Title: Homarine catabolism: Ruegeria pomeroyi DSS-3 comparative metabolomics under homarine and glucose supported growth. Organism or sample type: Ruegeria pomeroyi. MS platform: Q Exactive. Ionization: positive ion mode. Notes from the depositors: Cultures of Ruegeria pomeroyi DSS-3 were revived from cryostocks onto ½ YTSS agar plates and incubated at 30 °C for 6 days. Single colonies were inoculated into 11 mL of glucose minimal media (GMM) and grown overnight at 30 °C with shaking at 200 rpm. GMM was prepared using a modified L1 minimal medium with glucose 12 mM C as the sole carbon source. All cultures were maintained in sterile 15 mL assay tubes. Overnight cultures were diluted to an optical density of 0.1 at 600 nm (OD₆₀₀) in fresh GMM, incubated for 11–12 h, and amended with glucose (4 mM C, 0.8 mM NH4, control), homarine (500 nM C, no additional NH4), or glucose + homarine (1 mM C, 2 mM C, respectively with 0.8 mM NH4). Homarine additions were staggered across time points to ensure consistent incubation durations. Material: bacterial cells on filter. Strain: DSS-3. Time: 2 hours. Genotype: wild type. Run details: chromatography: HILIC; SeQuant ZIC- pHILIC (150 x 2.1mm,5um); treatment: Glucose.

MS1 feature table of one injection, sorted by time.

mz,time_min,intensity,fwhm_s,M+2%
363.075,2.11,1.1e5,7,-
289.089,2.11,8.3e4,6,-
174.113,2.11,5.9e4,8,-
96.081,2.11,4.7e4,16,-
358.207,2.11,4.2e4,7,-
169.086,2.11,3.6e4,12,-
358.120,2.11,3.0e4,5,-
232.154,2.11,3.0e4,8,-
150.027,2.11,2.7e4,28,-
285.200,2.11,2.7e4,11,-
148.061,2.11,2.1e4,5,-
231.134,2.11,2.0e4,6,-
187.097,2.11,1.9e4,6,-
246.243,2.11,1.9e4,16,-
176.139,2.11,1.8e4,6,-
151.075,2.11,1.6e4,11,-
85.052,2.11,1.5e4,12,-
121.076,2.11,1.5e4,6,-
211.108,2.11,1.5e4,11,-
89.060,2.12,1.3e5,7,-
155.118,2.12,1.2e5,7,-
240.181,2.12,1.1e5,6,-
267.108,2.12,9.4e4,7,-
184.097,2.12,3.6e4,10,-
237.123,2.12,2.3e4,9,-
236.073,2.12,1.9e4,7,-
371.327,2.12,1.8e4,10,-
224.165,2.12,1.7e4,18,-
246.206,2.14,1.7e5,14,-
91.051,2.14,8.2e4,47,-
152.107,2.14,5.4e4,11,-
360.223,2.14,2.4e4,7,-
112.113,2.14,2.2e4,8,-
240.171,2.14,2.0e4,11,-
141.102,2.14,1.7e4,8,-
213.093,2.14,1.5e4,8,-
300.165,2.15,1.2e5,8,-
858.354,2.15,2.8e4,22,-
296.045,2.15,2.2e4,13,-
181.127,2.15,2.2e4,6,-
202.082,2.15,1.9e4,6,-
300.192,2.15,1.8e4,6,-
298.150,2.17,9.0e4,8,-
283.139,2.17,6.4e4,8,-
281.123,2.17,5.0e4,5,-
315.158,2.17,2.7e4,29,-
469.938,2.17,1.5e4,9,-
217.107,2.19,7.9e4,11,-
181.026,2.19,5.0e4,5,-
229.155,2.19,4.3e4,15,-
195.082,2.19,2.6e4,5,-
314.145,2.19,1.7e4,4,-
316.197,2.20,6.4e4,7,-
203.139,2.20,6.2e4,11,-
124.076,2.20,5.8e4,15,-
215.139,2.20,4.2e4,7,-
227.176,2.20,3.8e4,9,-
294.155,2.20,3.7e4,5,-
87.045,2.20,2.6e4,4,-
198.053,2.20,2.5e4,5,-
302.196,2.20,2.1e4,7,-
90.056,2.22,1.6e5,5,-
99.045,2.22,1.6e5,6,-
138.055,2.22,1.5e5,4,-
292.139,2.22,1.5e5,3,-
874.348,2.22,1.4e5,6,-
170.118,2.22,1.3e5,5,-
279.134,2.22,1.2e5,6,-
450.249,2.22,1.2e5,6,-
445.183,2.22,1.2e5,9,-
188.128,2.22,1.1e5,6,-
152.071,2.22,1.0e5,6,-
290.122,2.22,1.0e5,5,-
318.154,2.22,1.0e5,8,-
286.150,2.22,9.3e4,7,-
186.113,2.22,8.7e4,6,-
610.228,2.22,8.4e4,6,-
315.191,2.22,8.2e4,6,-
192.096,2.22,7.6e4,5,-
268.139,2.22,7.6e4,6,-
166.086,2.22,7.4e4,9,-
155.107,2.22,6.7e4,8,-
233.150,2.22,6.7e4,8,-
156.102,2.22,6.6e4,33,-
183.113,2.22,6.2e4,6,-
646.292,2.22,6.0e4,6,-
580.217,2.22,5.5e4,6,-
585.287,2.22,4.6e4,15,-
136.100,2.22,4.3e4,6,-
229.071,2.22,4.2e4,6,-
185.117,2.22,4.1e4,4,-
155.070,2.22,3.9e4,4,-
260.161,2.22,3.8e4,5,-
890.344,2.22,3.8e4,8,-
454.189,2.22,3.7e4,8,-
86.097,2.22,3.5e4,16,-
134.090,2.22,3.0e4,11,-
150.055,2.22,2.7e4,5,-
198.113,2.22,2.7e4,29,-
165.139,2.22,2.5e4,40,-
354.176,2.22,2.5e4,7,-
182.081,2.22,2.2e4,6,-
322.150,2.22,1.9e4,4,-
95.050,2.22,1.9e4,26,-
189.123,2.23,1.0e5,8,-
132.102,2.23,8.4e4,10,-
191.111,2.23,7.7e4,12,-
240.108,2.23,5.7e4,4,-
253.129,2.23,5.4e4,4,-
446.191,2.23,4.9e4,10,-
233.103,2.23,4.6e4,8,-
144.102,2.23,4.0e4,12,-
296.135,2.23,3.9e4,5,-
158.081,2.23,3.0e4,40,-
254.160,2.23,2.7e4,12,-
258.279,2.23,2.1e4,30,-
330.264,2.23,2.1e4,25,-
696.228,2.23,1.7e4,8,-
223.119,2.25,1.7e5,6,-
107.061,2.25,1.6e5,4,-
173.082,2.25,1.6e5,8,-
141.066,2.25,1.5e5,6,-
246.135,2.25,1.5e5,5,-
137.071,2.25,1.5e5,4,-
141.102,2.25,1.5e5,3,-
238.130,2.25,1.4e5,5,-
120.056,2.25,1.4e5,5,-
168.077,2.25,1.4e5,3,-
219.124,2.25,1.4e5,4,-
191.129,2.25,1.3e5,4,-
157.097,2.25,1.2e5,5,-
338.181,2.25,1.2e5,4,-
250.129,2.25,1.2e5,4,-
262.141,2.25,1.2e5,8,-
143.082,2.25,1.1e5,4,-
156.113,2.25,1.1e5,5,-
219.135,2.25,1.1e5,6,-
125.107,2.25,1.0e5,8,-
210.135,2.25,1.0e5,6,-
218.140,2.25,9.1e4,8,-
155.082,2.25,9.1e4,5,-
244.119,2.25,8.8e4,7,-
93.045,2.25,8.6e4,4,-
206.140,2.25,8.5e4,4,-
228.124,2.25,8.1e4,5,-
236.150,2.25,8.0e4,10,-
235.119,2.25,7.8e4,8,-
133.076,2.25,7.8e4,11,-
201.113,2.25,7.8e4,9,-
169.097,2.25,7.6e4,4,-
203.093,2.25,7.2e4,6,-
252.145,2.25,7.0e4,8,-
254.124,2.25,6.7e4,4,-
234.098,2.25,6.6e4,6,-
85.040,2.25,6.4e4,6,-
257.151,2.25,6.3e4,4,-
127.062,2.25,5.7e4,7,-
279.158,2.25,5.6e4,4,-
127.050,2.25,5.6e4,4,-
170.129,2.25,5.6e4,9,-
231.124,2.25,5.1e4,5,-
266.124,2.25,5.1e4,7,-
299.163,2.25,4.3e4,8,-
115.051,2.25,4.1e4,19,-
131.118,2.25,3.9e4,7,-
336.166,2.25,3.5e4,10,-
81.045,2.27,1.7e5,111,-
123.041,2.27,1.6e5,15,-
117.103,2.27,1.0e5,4,-
94.046,2.27,9.3e4,13,-
139.018,2.27,8.4e4,12,-
69.045,2.27,7.4e4,6,-
82.066,2.27,5.8e4,8,-
76.076,2.27,3.7e4,7,-
247.165,2.27,2.4e4,35,-
225.207,2.28,1.1e5,77,-
257.063,2.28,3.6e4,7,-
174.185,2.30,1.8e4,12,-
182.190,2.30,1.5e4,8,-
573.252,2.31,5.4e4,5,-
498.364,2.31,2.4e4,6,-
226.108,2.31,2.3e4,12,-
160.097,2.31,2.2e4,43,-
139.050,2.33,5.0e4,16,-
121.040,2.33,4.1e4,16,-
112.062,2.33,3.3e4,22,-
147.081,2.33,3.1e4,41,-
127.073,2.34,7.1e4,46,-
321.165,2.34,3.3e4,12,-
226.211,2.34,1.7e4,28,-
334.161,2.36,2.3e4,7,-
186.185,2.36,1.5e4,24,-
193.095,2.38,3.0e4,25,-
166.050,2.38,2.4e4,17,-
136.022,2.38,2.2e4,74,-
186.076,2.38,1.5e4,6,-
356.881,2.38,1.5e4,15,-
62.061,2.39,1.5e5,77,-
144.066,2.39,6.3e4,69,-
315.301,2.39,5.1e4,52,-
128.954,2.39,2.9e4,34,-
162.009,2.39,1.6e4,42,-
454.338,2.39,1.5e4,11,-
106.087,2.41,1.1e5,169,-
89.108,2.41,3.4e4,86,-
210.058,2.41,1.5e4,30,-
299.100,2.42,2.7e4,24,-
170.970,2.42,2.0e4,17,-
192.138,2.42,1.8e4,53,-
202.217,2.44,1.8e4,62,-
91.051,2.49,7.9e4,141,-
149.117,2.49,2.2e4,35,-
164.107,2.49,1.6e4,17,-
318.300,2.49,1.5e4,5,-
84.081,2.50,1.7e4,25,-
96.045,2.52,1.5e5,19,-
423.183,2.52,1.7e4,24,-
211.108,2.52,1.7e4,56,-
296.095,2.52,1.7e4,12,-
169.122,2.52,1.5e4,82,-
268.064,2.53,1.5e4,11,-
85.077,2.55,1.4e5,4,-
140.082,2.55,1.3e5,4,-
89.072,2.55,1.1e5,11,-
117.066,2.55,8.8e4,4,-
145.097,2.55,8.4e4,4,-
154.098,2.55,7.4e4,5,-
115.087,2.55,6.6e4,4,-
128.082,2.55,6.0e4,4,-
136.087,2.55,5.9e4,5,-
131.082,2.55,4.9e4,8,-
195.088,2.55,4.8e4,4,-
156.077,2.55,4.0e4,4,-
150.103,2.55,3.1e4,7,-
100.087,2.55,2.6e4,4,-
129.102,2.55,2.4e4,7,-
156.113,2.55,2.0e4,9,-
405.200,2.55,1.9e4,71,-
144.077,2.55,1.9e4,4,-
61.049,2.57,2.2e4,33,-
251.037,2.57,2.1e4,16,-
275.104,2.57,1.9e4,66,-
199.181,2.57,1.9e4,94,-
150.091,2.57,1.7e4,59,-
367.332,2.57,1.6e4,61,-
295.210,2.57,1.6e4,9,-
278.203,2.57,1.6e4,80,-
214.180,2.57,1.5e4,13,-
182.190,2.57,1.5e4,23,-
68.050,2.57,1.5e4,15,-
445.165,2.60,2.0e4,27,-
201.241,2.62,1.1e5,53,-
159.077,2.63,1.8e4,26,-
121.089,2.63,1.5e4,11,-
207.018,2.66,1.9e4,157,-
278.903,2.66,1.8e4,45,-
340.348,2.68,1.5e4,41,-
124.059,2.71,5.4e4,19,-
186.222,2.74,2.1e4,88,-
115.069,2.76,2.7e4,16,-
280.165,2.76,1.5e4,31,-
151.092,2.78,2.8e4,21,-
97.992,2.79,1.8e4,19,-
60.065,2.84,1.4e5,8,-
91.030,2.84,1.0e5,58,-
133.064,2.86,2.0e4,22,-
227.201,2.86,1.8e4,66,-
97.040,2.89,1.1e5,21,-
164.107,2.89,1.6e4,13,-
218.154,2.89,1.6e4,14,-
88.076,2.90,1.7e5,9,-
167.093,2.95,4.1e4,32,-
106.066,2.95,1.5e4,13,-
225.196,3.00,1.6e4,85,-
311.233,3.01,2.5e4,47,-
69.046,3.03,4.4e4,14,-
168.096,3.03,3.0e4,28,-
88.076,3.06,1.7e5,17,-
216.066,3.06,3.6e4,23,-
397.270,3.06,2.3e4,42,-
87.064,3.06,1.5e4,10,-
209.154,3.06,1.5e4,37,-
235.081,3.08,4.7e4,24,-
175.039,3.08,4.1e4,21,-
342.202,3.08,3.1e4,32,-
236.073,3.08,3.0e4,56,-
140.011,3.08,2.0e4,166,-
188.032,3.09,2.0e4,86,-
228.123,3.09,1.5e4,21,-
131.075,3.11,9.6e4,16,-
162.111,3.11,2.2e4,11,-
153.057,3.11,2.1e4,14,-
302.148,3.11,2.0e4,95,-
151.123,3.11,1.9e4,86,-
332.162,3.13,1.5e4,29,-
340.268,3.14,2.7e4,105,-
273.254,3.14,1.6e4,123,-
62.061,3.16,1.1e5,32,-
277.095,3.16,3.6e4,48,-
257.063,3.16,2.9e4,18,-
84.081,3.16,1.5e4,66,-
300.169,3.16,1.5e4,21,-
61.040,3.17,1.5e5,18,-
286.212,3.17,1.6e4,35,-
304.285,3.17,1.6e4,46,-
127.074,3.21,4.9e4,6,-
336.311,3.22,1.6e4,52,-
237.196,3.25,1.5e4,82,-
127.074,3.32,4.7e4,7,-
111.056,3.36,1.6e5,4,-
143.082,3.36,1.6e5,7,-
108.056,3.36,1.5e5,4,-
148.087,3.36,1.4e5,4,-
175.098,3.36,1.4e5,5,-
139.087,3.36,1.3e5,4,-
195.123,3.36,1.3e5,4,-
176.093,3.36,1.2e5,4,-
109.076,3.36,1.2e5,5,-
129.066,3.36,1.2e5,4,-
209.103,3.36,9.7e4,4,-
117.102,3.36,9.5e4,4,-
157.097,3.36,9.5e4,5,-
69.045,3.36,9.1e4,7,-
195.088,3.36,9.0e4,4,-
232.119,3.36,8.7e4,5,-
233.114,3.36,8.7e4,6,-
204.124,3.36,8.0e4,7,-
130.061,3.36,7.8e4,4,-
168.077,3.36,7.5e4,9,-
141.066,3.36,7.5e4,8,-
100.040,3.36,6.4e4,4,-
113.108,3.36,5.8e4,4,-
96.056,3.36,5.4e4,7,-
114.055,3.36,5.4e4,6,-
262.142,3.36,5.2e4,6,-
105.067,3.36,5.2e4,7,-
153.102,3.36,5.0e4,6,-
121.076,3.36,4.7e4,8,-
176.139,3.36,4.5e4,5,-
159.076,3.36,4.1e4,6,-
170.129,3.36,4.0e4,6,-
150.077,3.36,4.0e4,4,-
135.067,3.36,3.8e4,4,-
120.056,3.36,3.0e4,8,-
266.160,3.36,3.0e4,10,-
257.150,3.36,2.9e4,7,-
272.124,3.36,2.9e4,34,-
239.127,3.36,2.4e4,9,-
217.107,3.36,1.9e4,66,-
68.050,3.36,1.9e4,14,-
165.066,3.38,1.5e4,13,-
170.078,3.40,6.5e4,22,-
152.068,3.40,5.2e4,21,-
97.084,3.40,2.1e4,22,-
125.043,3.41,8.0e4,28,-
183.102,3.41,1.7e4,67,-
272.259,3.43,1.5e4,48,-
154.080,3.46,7.0e4,22,-
168.066,3.46,5.4e4,23,-
231.986,3.46,2.5e4,19,-
340.348,3.46,1.6e4,59,-
288.253,3.46,1.6e4,74,-
62.061,3.48,1.2e5,48,-
172.091,3.48,1.0e5,22,-
150.055,3.48,3.0e4,23,-
170.100,3.48,2.8e4,30,-
296.046,3.48,1.8e4,114,-
226.129,3.49,1.6e4,18,-
278.903,3.51,1.7e4,63,-
125.096,3.52,1.5e4,44,-
289.114,3.60,2.3e4,39,-
424.363,3.60,1.8e4,102,-
304.285,3.60,1.6e4,132,-
276.108,3.65,9.3e4,28,-
321.166,3.65,2.0e4,23,-
392.288,3.65,1.7e4,151,-
164.101,3.65,1.5e4,21,-
173.100,3.67,4.2e4,14,-
134.060,3.68,4.9e4,15,-
408.368,3.70,1.5e4,95,-
141.066,3.73,1.0e5,18,-
218.073,3.75,2.3e4,28,-
164.107,3.76,1.6e4,23,-
482.405,3.81,1.6e4,31,-
282.120,3.83,3.8e4,32,-
191.070,3.86,1.6e4,6,-
116.071,3.92,1.4e5,22,-
352.260,3.95,1.6e4,135,-
137.046,3.97,2.0e4,34,-
194.067,3.99,1.4e5,21,-
128.107,3.99,2.2e4,67,-
228.232,4.04,5.9e4,43,-
133.064,4.04,2.4e4,85,-
150.113,4.07,9.0e4,10,-
478.865,4.07,1.6e4,85,-
161.128,4.08,8.2e4,7,-
186.185,4.08,2.0e4,19,-
180.121,4.10,1.2e5,9,-
120.081,4.10,8.7e4,17,-
132.078,4.10,5.2e4,9,-
